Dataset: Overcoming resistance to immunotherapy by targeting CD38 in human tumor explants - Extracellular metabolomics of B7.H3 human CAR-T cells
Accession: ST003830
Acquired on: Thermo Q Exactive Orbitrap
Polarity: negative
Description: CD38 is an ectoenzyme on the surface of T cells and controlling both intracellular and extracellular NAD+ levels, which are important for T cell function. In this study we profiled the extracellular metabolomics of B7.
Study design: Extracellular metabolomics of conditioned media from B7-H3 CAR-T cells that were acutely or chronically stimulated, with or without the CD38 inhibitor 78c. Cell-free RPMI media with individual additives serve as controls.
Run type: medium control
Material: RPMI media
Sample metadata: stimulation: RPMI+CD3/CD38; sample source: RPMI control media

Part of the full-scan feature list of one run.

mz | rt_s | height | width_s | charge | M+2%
454.119 | 498 | 8.4e5 | 9 | - | -
363.073 | 498 | 5.7e5 | 9 | - | -
480.153 | 498 | 4.8e5 | 9 | - | -
348.080 | 498 | 4.5e5 | 8 | - | -
380.100 | 498 | 4.4e5 | 12 | - | -
353.035 | 498 | 3.5e5 | 16 | - | -
407.082 | 498 | 3.1e5 | 32 | - | -
344.030 | 498 | 3.0e5 | 13 | - | -
425.073 | 498 | 2.9e5 | 12 | - | -
316.980 | 498 | 2.7e5 | 17 | - | -
377.062 | 498 | 2.4e5 | 12 | - | -
355.094 | 499 | 1.1e6 | 12 | 1 | -
363.022 | 499 | 8.6e5 | 14 | - | -
258.981 | 499 | 8.5e5 | 12 | - | -
260.980 | 499 | 7.7e5 | 13 | - | -
451.126 | 499 | 4.4e5 | 9 | - | -
346.117 | 499 | 4.2e5 | 7 | - | -
309.099 | 499 | 3.5e5 | 12 | - | -
396.095 | 499 | 3.5e5 | 9 | - | -
344.064 | 499 | 2.8e5 | 7 | - | -
429.067 | 499 | 2.6e5 | 13 | - | -
434.111 | 499 | 2.3e5 | 9 | - | -
495.115 | 501 | 1.4e6 | 12 | 1 | -
245.114 | 501 | 1.4e6 | 10 | 1 | -
181.078 | 501 | 4.5e5 | 9 | - | -
494.119 | 501 | 4.1e5 | 10 | - | -
272.077 | 501 | 3.2e5 | 14 | - | -
271.959 | 501 | 3.2e5 | 12 | - | -
135.034 | 501 | 3.0e5 | 5 | - | -
376.049 | 501 | 3.0e5 | 13 | - | -
80.965 | 501 | 2.9e5 | 56 | - | -
361.097 | 501 | 2.8e5 | 5 | - | -
221.051 | 501 | 2.7e5 | 7 | - | -
201.040 | 502 | 2.0e6 | 31 | - | -
370.140 | 502 | 1.5e6 | 8 | - | -
114.031 | 502 | 6.1e5 | 15 | - | -
179.018 | 502 | 4.3e5 | 12 | - | -
369.084 | 502 | 3.3e5 | 7 | - | -
207.068 | 503 | 1.9e6 | 8 | - | -
381.084 | 503 | 1.2e6 | 13 | - | -
163.061 | 503 | 8.3e5 | 10 | - | -
370.014 | 503 | 4.6e5 | 13 | - | -
372.012 | 503 | 4.2e5 | 9 | - | -
206.071 | 503 | 3.7e5 | 8 | - | -
249.024 | 503 | 3.2e5 | 15 | - | -
345.074 | 503 | 3.0e5 | 8 | - | -
173.957 | 503 | 2.9e5 | 66 | - | -
269.961 | 503 | 2.8e5 | 12 | - | -
457.063 | 503 | 2.6e5 | 13 | - | -
366.085 | 503 | 2.6e5 | 9 | - | -
178.844 | 503 | 2.5e5 | 5 | - | -
362.026 | 503 | 2.4e5 | 10 | - | -
96.969 | 504 | 1.4e6 | 5 | - | -
95.980 | 504 | 1.1e6 | 74 | - | -
284.048 | 504 | 1.0e6 | 12 | - | -
282.975 | 504 | 6.5e5 | 6 | - | -
280.977 | 504 | 6.2e5 | 6 | - | -
142.917 | 504 | 6.1e5 | 13 | - | -
294.082 | 504 | 6.0e5 | 12 | 1 | -
365.083 | 504 | 5.3e5 | 8 | - | -
222.764 | 504 | 4.3e5 | 14 | - | -
391.116 | 504 | 3.7e5 | 7 | - | -
290.990 | 504 | 3.5e5 | 7 | - | -
373.069 | 504 | 3.4e5 | 7 | - | -
366.969 | 504 | 3.4e5 | 8 | - | -
252.883 | 504 | 3.0e5 | 9 | - | -
154.998 | 504 | 2.9e5 | 26 | - | -
475.109 | 504 | 2.6e5 | 13 | - | -
109.040 | 504 | 2.4e5 | 7 | - | -
270.945 | 505 | 2.1e6 | 9 | - | -
272.943 | 505 | 2.0e6 | 10 | - | -
258.945 | 505 | 7.9e5 | 8 | - | -
260.943 | 505 | 7.5e5 | 8 | - | -
140.919 | 505 | 7.4e5 | 10 | - | -
224.940 | 505 | 7.2e5 | 13 | - | -
345.103 | 505 | 6.5e5 | 18 | - | -
239.030 | 505 | 4.2e5 | 6 | - | -
288.992 | 505 | 3.0e5 | 7 | - | -
248.945 | 505 | 2.9e5 | 5 | - | -
246.947 | 505 | 2.4e5 | 6 | - | -
133.014 | 506 | 2.5e6 | 36 | - | -
212.056 | 506 | 2.0e6 | 10 | - | -
354.108 | 506 | 1.5e6 | 8 | - | -
226.938 | 506 | 6.9e5 | 12 | - | -
178.815 | 506 | 5.7e5 | 8 | - | -
144.030 | 506 | 5.5e5 | 55 | - | -
122.072 | 506 | 4.8e5 | 8 | - | -
306.677 | 506 | 3.2e5 | 6 | - | -
323.042 | 506 | 2.9e5 | 8 | - | -
163.016 | 507 | 9.0e5 | 15 | - | -
242.950 | 507 | 7.6e5 | 10 | - | -
331.053 | 507 | 6.5e5 | 6 | - | -
201.802 | 507 | 5.8e5 | 9 | - | -
128.983 | 507 | 4.4e5 | 25 | - | -
176.817 | 507 | 3.7e5 | 8 | - | -
164.836 | 509 | 1.2e6 | 10 | - | -
269.013 | 510 | 1.9e6 | 11 | - | -
216.953 | 510 | 1.7e6 | 7 | - | -
214.955 | 510 | 1.5e6 | 9 | - | -
189.021 | 510 | 8.9e5 | 11 | - | -
